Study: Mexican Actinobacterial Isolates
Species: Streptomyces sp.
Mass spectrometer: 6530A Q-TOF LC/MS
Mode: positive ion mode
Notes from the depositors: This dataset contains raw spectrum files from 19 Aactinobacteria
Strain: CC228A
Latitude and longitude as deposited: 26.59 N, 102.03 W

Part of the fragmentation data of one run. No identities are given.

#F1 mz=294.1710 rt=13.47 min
{"data": [[98.0648, 6], [121.0602, 54], [145.0612, 8], [163.0761, 12], [188.1058, 4], [206.1142, 100], [294.1711, 28]]}

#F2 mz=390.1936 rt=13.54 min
{"data": [[151.1114, 5], [167.0775, 26], [178.8490, 5], [188.0968, 12], [224.1297, 100], [224.7576, 11], [288.3593, 7]]}

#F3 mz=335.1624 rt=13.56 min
{"data": [[81.0716, 7], [84.0772, 5], [107.0466, 12], [121.0651, 100], [124.9453, 3], [150.0844, 4], [159.0763, 2], [186.0928, 14]]}

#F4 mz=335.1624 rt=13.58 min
{"data": [[121.0642, 100], [121.8542, 7], [134.0579, 8], [150.0856, 11], [162.0920, 11], [230.0750, 12], [236.1220, 9], [247.1129, 4]]}

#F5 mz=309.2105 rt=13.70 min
{"data": [[57.0701, 20], [58.0734, 4], [68.0496, 5], [85.0654, 7], [98.0569, 6], [121.0653, 100], [122.0689, 74], [145.0655, 3], [146.0661, 5], [159.0742, 5], [160.0826, 13], [174.0794, 3], [188.1075, 12], [189.1068, 8], [206.1162, 32], [207.1203, 29], [224.1290, 23], [225.1271, 16]]}

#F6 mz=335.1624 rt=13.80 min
{"data": [[112.0846, 22], [121.0652, 100], [122.0638, 28], [144.0596, 50], [149.0815, 39]]}

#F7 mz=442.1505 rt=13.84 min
{"data": [[61.0265, 58], [121.0635, 10], [145.0458, 90], [149.0786, 9], [157.1255, 16], [159.0811, 17], [192.0286, 5], [219.0305, 100], [220.0145, 9], [291.9524, 19]]}

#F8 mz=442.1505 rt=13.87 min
{"data": [[86.0967, 13], [121.0656, 29], [149.0912, 5], [149.8342, 6], [150.0967, 4], [163.0744, 50], [185.0510, 4], [219.0260, 100], [219.9577, 10], [224.1204, 9], [306.1917, 12], [442.1502, 26]]}

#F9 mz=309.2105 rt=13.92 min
{"data": [[57.0711, 14], [85.0644, 6], [90.0498, 5], [98.0611, 5], [99.0619, 5], [116.0623, 4], [121.0650, 100], [122.0676, 35], [132.0416, 4], [136.0860, 3], [150.0882, 4], [159.0807, 7], [160.0825, 5], [162.0971, 5], [206.1190, 12], [207.1207, 17], [224.1261, 14], [225.1300, 11]]}

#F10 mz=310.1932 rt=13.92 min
{"data": [[57.0686, 13], [61.0515, 8], [121.0636, 100], [122.0736, 44], [123.0688, 7], [147.0586, 3], [158.0849, 6], [160.0722, 5], [178.0945, 4], [190.1081, 6], [206.1152, 27], [207.1173, 15], [208.1224, 20], [218.0994, 3], [224.1194, 6], [225.1307, 16], [226.1348, 3], [310.1949, 30]]}

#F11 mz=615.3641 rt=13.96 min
{"data": [[111.0745, 23], [121.0673, 22], [188.0907, 10], [199.1175, 15], [206.1145, 55], [224.1238, 5], [308.1882, 100], [313.3123, 3]]}

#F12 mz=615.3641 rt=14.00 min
{"data": [[81.0333, 28], [121.0647, 100], [122.0061, 4], [188.1028, 18], [206.1202, 30], [224.1184, 25], [308.1833, 47], [308.9088, 8], [495.2534, 9]]}

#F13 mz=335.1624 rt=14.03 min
{"data": [[93.0671, 58], [100.0444, 7], [121.0631, 100], [186.0927, 14], [190.9858, 7], [227.0901, 3]]}

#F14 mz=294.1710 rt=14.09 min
{"data": [[60.0474, 21], [83.0845, 6], [107.0438, 6], [120.9628, 3], [121.0675, 100], [127.0510, 39], [145.0457, 83], [147.0840, 27], [147.1352, 3], [161.0878, 6], [173.0884, 14], [188.1026, 13], [206.1179, 89], [224.1261, 91]]}

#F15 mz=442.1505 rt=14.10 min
{"data": [[137.0202, 32], [163.0818, 21], [188.1115, 39], [199.0954, 4], [219.0253, 100], [224.1288, 46], [295.2418, 18], [318.1208, 22], [339.0825, 74]]}

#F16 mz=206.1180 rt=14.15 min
{"data": [[78.0426, 17], [91.0521, 14], [93.0707, 19], [109.0616, 26], [121.0655, 100], [136.1194, 32], [149.0979, 15], [163.0772, 4], [171.0712, 17], [173.0791, 17], [175.1025, 36], [188.1173, 8]]}

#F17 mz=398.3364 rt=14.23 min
{"data": [[100.0767, 100], [100.9634, 13], [125.0971, 98], [145.0947, 27], [157.1356, 22], [178.0533, 50], [224.1003, 23], [301.1631, 6], [320.7181, 5], [328.9573, 19]]}

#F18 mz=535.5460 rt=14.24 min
{"data": [[72.0872, 64], [83.0465, 8], [89.0565, 8], [95.8806, 9], [99.1163, 100], [111.1150, 12], [189.0622, 33], [221.0815, 16], [365.1505, 17], [475.0680, 10]]}

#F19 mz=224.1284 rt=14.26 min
{"data": [[60.0450, 62], [77.8897, 4], [110.0642, 66], [121.0700, 100], [188.1351, 10], [206.1130, 31], [207.2253, 5]]}

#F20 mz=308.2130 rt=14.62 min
{"data": [[57.0723, 12], [85.0653, 10], [98.0601, 5], [121.0651, 100], [121.9532, 2], [145.0688, 7], [147.0772, 7], [150.0970, 4], [171.0813, 2], [173.0820, 5], [177.0923, 3], [188.1065, 19], [189.0839, 2], [206.1183, 49], [224.1308, 20]]}

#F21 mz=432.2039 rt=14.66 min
{"data": [[85.0645, 22], [95.0834, 22], [110.1076, 4], [147.0745, 19], [167.0682, 18], [173.1291, 5], [177.0838, 4], [201.1250, 21], [206.1112, 100], [294.1605, 5]]}

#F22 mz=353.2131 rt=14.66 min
{"data": [[57.9945, 8], [125.0117, 9], [130.0634, 41], [169.1240, 27], [177.0937, 24], [224.1241, 100], [224.8360, 24], [252.1329, 6]]}

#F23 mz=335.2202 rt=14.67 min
{"data": [[185.0795, 49], [186.0887, 100], [204.1587, 8], [206.9675, 52], [293.0683, 27], [293.3352, 9]]}

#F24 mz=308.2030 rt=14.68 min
{"data": [[57.0699, 14], [68.0526, 5], [85.0646, 10], [119.0822, 4], [121.0646, 100], [144.0544, 6], [145.0642, 13], [147.0770, 10], [149.0873, 4], [159.0791, 7], [161.0955, 6], [171.0747, 2], [173.0804, 7], [177.0903, 3], [178.1208, 3], [188.1091, 19], [206.1186, 48], [224.1297, 21]]}

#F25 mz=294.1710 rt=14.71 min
{"data": [[81.0694, 15], [103.1012, 5], [121.0647, 100], [173.0816, 12], [184.0424, 67], [206.1189, 53], [252.9556, 3], [294.1718, 21]]}

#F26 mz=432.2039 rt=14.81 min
{"data": [[91.0542, 27], [95.0781, 28], [121.0624, 100], [122.0033, 35], [133.0986, 7], [149.1040, 6], [159.0877, 42], [161.0985, 25], [197.0823, 44], [207.0154, 38], [213.0717, 8], [224.1228, 57], [251.1306, 58], [266.7773, 10], [294.6825, 7], [414.0679, 12]]}

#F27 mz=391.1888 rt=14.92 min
{"data": [[60.0418, 10], [71.0550, 72], [99.0382, 17], [155.0730, 48], [189.8559, 83], [213.1132, 13], [242.1036, 96], [257.1276, 100], [258.2968, 7], [288.1446, 5], [358.1460, 26], [373.1707, 86], [391.1879, 6]]}

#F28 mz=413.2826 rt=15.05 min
{"data": [[85.0662, 5], [99.0382, 11], [121.0634, 39], [125.0959, 25], [131.0829, 26], [135.0857, 29], [147.1051, 8], [193.1543, 8], [205.1220, 20], [263.1584, 100], [267.0887, 18], [344.1248, 19]]}

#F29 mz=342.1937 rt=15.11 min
{"data": [[56.0511, 4], [60.0429, 8], [91.0559, 17], [121.0648, 100], [145.0631, 8], [149.0883, 3], [150.0843, 3], [159.0792, 10], [177.0828, 4], [178.0802, 2], [188.1055, 6], [206.1174, 42], [224.1281, 21]]}

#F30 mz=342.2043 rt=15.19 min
{"data": [[60.0445, 8], [91.0536, 16], [93.0676, 2], [121.0648, 100], [145.0643, 3], [159.0786, 17], [161.0942, 3], [177.0935, 3], [188.1039, 7], [206.1185, 47], [224.1280, 10], [234.1171, 3]]}
